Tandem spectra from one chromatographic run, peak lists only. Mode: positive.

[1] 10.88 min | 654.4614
strong (>30%): 654.4617
medium (5-30%): 337.1063 85.1026

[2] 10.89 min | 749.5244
strong (>30%): 749.5196 184.0732
medium (5-30%): 695.4642 571.4693 146.9821 549.4900 363.2858 605.5277 164.0094 604.5363 746.8496 707.5091 389.3105 185.0763
weak (<5%): 141.1648 361.2723 119.0849

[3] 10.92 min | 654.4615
strong (>30%): 654.4592
medium (5-30%): 337.1083 264.2679
weak (<5%): 257.2616

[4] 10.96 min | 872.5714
strong (>30%): 872.5764
medium (5-30%): 475.2879 591.3676
weak (<5%): 184.0729 533.3312 870.0892 870.6091 417.2516 823.5496 765.4874 283.9972 707.4650 87.0453 157.1161 649.4123 117.0907 849.5674 287.1844

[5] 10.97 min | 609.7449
strong (>30%): 609.7465
weak (<5%): 505.3325 467.8162 496.3365 563.3802

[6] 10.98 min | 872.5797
strong (>30%): 872.5740
medium (5-30%): 475.2892 184.0746 533.3280
weak (<5%): 707.4384 417.2437 765.5012 869.5757

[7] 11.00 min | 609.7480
strong (>30%): 609.7474
weak (<5%): 331.2110 371.2407 447.2778 438.2869

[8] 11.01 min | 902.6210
strong (>30%): 902.6195
medium (5-30%): 184.0740 305.9782 732.5500 505.3363
weak (<5%): 822.5577 185.0784 679.4677 733.5669 621.4202 737.5004 563.3777 389.2489 795.5450 754.5341 164.0067 854.4583 117.0920

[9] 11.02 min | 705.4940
strong (>30%): 705.4949 184.0734
medium (5-30%): 177.1087
weak (<5%): 185.0757

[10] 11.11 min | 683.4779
strong (>30%): 683.4722
medium (5-30%): 386.3421 384.3220
weak (<5%): 199.0965 199.2019 681.4310

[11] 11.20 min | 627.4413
strong (>30%): 624.4210 624.0356 624.0818 625.0900
medium (5-30%): 624.7521 621.4171 409.2662 447.2911 624.5203 438.2844 389.2503 542.0125 313.1972 409.7654 380.2528 622.4251 624.1459 467.3089

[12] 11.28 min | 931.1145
strong (>30%): 931.1189
medium (5-30%): 649.4131 762.5118
weak (<5%): 928.6522 533.3213 766.5474 417.2434 823.5305 707.4504 175.1317 591.3683 87.0452 475.2899 928.1376 184.0726 929.1438 200.1204 765.5019

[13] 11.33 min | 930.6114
strong (>30%): 930.6166
medium (5-30%): 184.0741 533.3297 762.5001
weak (<5%): 928.1481 305.9793 707.4448 928.6414 766.5428 591.3698 823.5336 206.1405 475.2952 258.1664 759.5604 229.1419 649.4067 115.0752

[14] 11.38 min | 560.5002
strong (>30%): 560.5019
medium (5-30%): 559.5121
weak (<5%): 560.4014 559.3812

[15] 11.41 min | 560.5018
strong (>30%): 560.5012
medium (5-30%): 559.5146
weak (<5%): 559.3747 560.4164

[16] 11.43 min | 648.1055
strong (>30%): 648.1049
medium (5-30%): 264.2696 337.1090
weak (<5%): 447.2913 389.2537 467.3035 505.3217 621.4197 632.0817 438.2863 380.2439 313.1967 632.4150 583.4007 525.3463 563.3786 645.5509

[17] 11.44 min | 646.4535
strong (>30%): 643.7676 643.4319 644.1050
medium (5-30%): 409.2666 621.4182 505.3373 447.2942 644.4320 264.2741 380.2484 117.0909 563.3707 438.2947 506.3419 389.2462 644.7656 337.1029 632.4281

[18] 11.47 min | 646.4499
strong (>30%): 643.4362 643.7633 644.1014 264.2653 505.3262 644.4404
medium (5-30%): 438.2897 621.4197 447.2946 563.3765 313.1917 644.7658 117.0880 186.1233 380.7512 380.2546 438.7896 467.3189

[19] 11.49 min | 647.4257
strong (>30%): 647.4224
medium (5-30%): 264.2700 644.1060 438.2864 643.7615 447.2943 621.4205 380.2491 117.0896 282.2800 645.5478 467.3046 644.7615 505.3336 467.8106 496.3310 389.2511 438.7916

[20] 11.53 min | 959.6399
strong (>30%): 959.6361
medium (5-30%): 765.4945 591.3787 957.6551 475.2898
weak (<5%): 707.4554 649.4110 592.3809 823.5465 788.5195 157.1201

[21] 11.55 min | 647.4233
strong (>30%): 647.4241 644.1055
medium (5-30%): 264.2667 643.7640 644.4337 282.2824 389.2550 337.1030 621.4138 252.2710 525.8546 505.3349 643.8315 644.3664 447.2727

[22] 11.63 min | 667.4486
strong (>30%): 667.4501
medium (5-30%): 496.3284
weak (<5%): 394.2483 423.7668 665.4608 409.2672 380.7429

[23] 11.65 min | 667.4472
strong (>30%): 667.4449
weak (<5%): 467.3012 505.3350 496.3322 475.2906 447.2903 591.3863 664.9271 438.2846 255.1537 649.4116 533.3377 651.4263 652.4443 389.2471 563.3813 467.8098

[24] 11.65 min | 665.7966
strong (>30%): 663.1132 663.4521 662.7811
medium (5-30%): 663.7921 467.3112 447.2916 505.3351 525.3423 591.3560 438.7851 652.0904 475.2838 664.1844 423.2689 417.2449 331.2115 621.4121 651.4366

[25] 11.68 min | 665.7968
strong (>30%): 663.1202 662.7756 663.4545
medium (5-30%): 496.3275 663.7858 554.3716 438.2856 563.3713 651.4243 117.0916 510.3288 652.1125 475.2875 452.2873 621.4167 389.2419 664.1852 87.0450

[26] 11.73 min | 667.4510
strong (>30%): 667.4510
weak (<5%): 496.3291 447.2996 438.2905 409.2656 651.4354 467.3092 117.0899 651.7628 621.4141 475.2901 487.3233 417.2500 664.4399 389.2496 563.3723 365.2229 313.2026

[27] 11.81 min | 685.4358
strong (>30%): 685.4357

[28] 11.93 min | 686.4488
strong (>30%): 686.4520
medium (5-30%): 670.7860
weak (<5%): 496.3231 671.4401 683.4568 475.2878 394.2518 649.4151 671.1139 417.2440 87.0440 679.4731 135.0066 447.2888 533.3307 591.3699 597.9031 683.1273

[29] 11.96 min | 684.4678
strong (>30%): 682.7933 682.1304 682.4614 615.4947 670.7693 438.2817 481.2998 671.1096
medium (5-30%): 423.2662 481.8101 389.2431 533.3267 525.3403 563.3740 597.3959 175.1362 409.2660 505.3368

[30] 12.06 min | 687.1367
strong (>30%): 687.1339
medium (5-30%): 685.4299
weak (<5%): 447.2903 467.3066 438.2957 409.2658 505.3323 679.4579 616.5111 621.4136 641.4267 615.4869 389.2491 496.8376 554.3713 563.3862 496.3274 409.7676

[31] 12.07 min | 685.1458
strong (>30%): 682.1326 615.4928 682.4592 682.8032 683.1402
medium (5-30%): 616.5011 683.4601 389.2519 447.2921 621.4106 342.2237 563.3740 496.3311 409.2634 679.4557 583.9069 186.1244 525.3631

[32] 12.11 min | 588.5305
strong (>30%): 588.5334
medium (5-30%): 587.5493

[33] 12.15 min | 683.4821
strong (>30%): 615.4969 616.5008
medium (5-30%): 467.3096 389.2451

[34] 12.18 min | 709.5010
strong (>30%): 641.5106 706.1382 706.4719 705.7994 642.5137
medium (5-30%): 706.8136 707.1455 687.1310 643.5223 690.4672 90.9795
weak (<5%): 690.8144 707.4854

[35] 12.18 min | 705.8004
strong (>30%): 705.7983 641.5113
medium (5-30%): 642.5084 184.0759 690.4648 690.1233 452.2844 417.2475
weak (<5%): 365.1396 533.3268 591.3708 481.3078 704.2068 510.3238 641.4252 359.2172 365.2228

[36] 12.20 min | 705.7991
strong (>30%): 705.7975
medium (5-30%): 641.5084 184.0747
weak (<5%): 690.1398 510.3280 591.3694 423.2677 690.8022 702.4680 475.2954 649.4219 394.7466 203.1283 438.2863 533.3271 481.3073

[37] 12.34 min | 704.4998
strong (>30%): 701.4760 184.0725 701.8130 467.3096 702.1550 409.2630 704.5030 505.3406
medium (5-30%): 679.4499 467.8043 702.4825 554.3625 583.3954 612.4196

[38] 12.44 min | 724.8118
strong (>30%): 724.8143
medium (5-30%): 685.4323 709.8098 710.1415 510.3240 706.4909 707.4645 686.4382 706.1410 533.3263

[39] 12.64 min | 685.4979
strong (>30%): 617.5110 618.5181
medium (5-30%): 619.5184 683.4337 683.4760 682.4843
weak (<5%): 90.9802 682.9772 683.3839

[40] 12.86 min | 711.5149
strong (>30%): 643.5273 644.5291
medium (5-30%): 645.5327 90.9787 339.2917
weak (<5%): 711.5078

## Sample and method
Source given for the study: food metagenome
Instrument: maXis
Study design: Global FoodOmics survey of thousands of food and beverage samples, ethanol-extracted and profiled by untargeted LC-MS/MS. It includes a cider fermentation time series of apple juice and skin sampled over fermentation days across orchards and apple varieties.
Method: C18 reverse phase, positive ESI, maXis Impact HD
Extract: ethanol-water
Material: food
Title: GFOP - Food - Plate1-26;28
Repository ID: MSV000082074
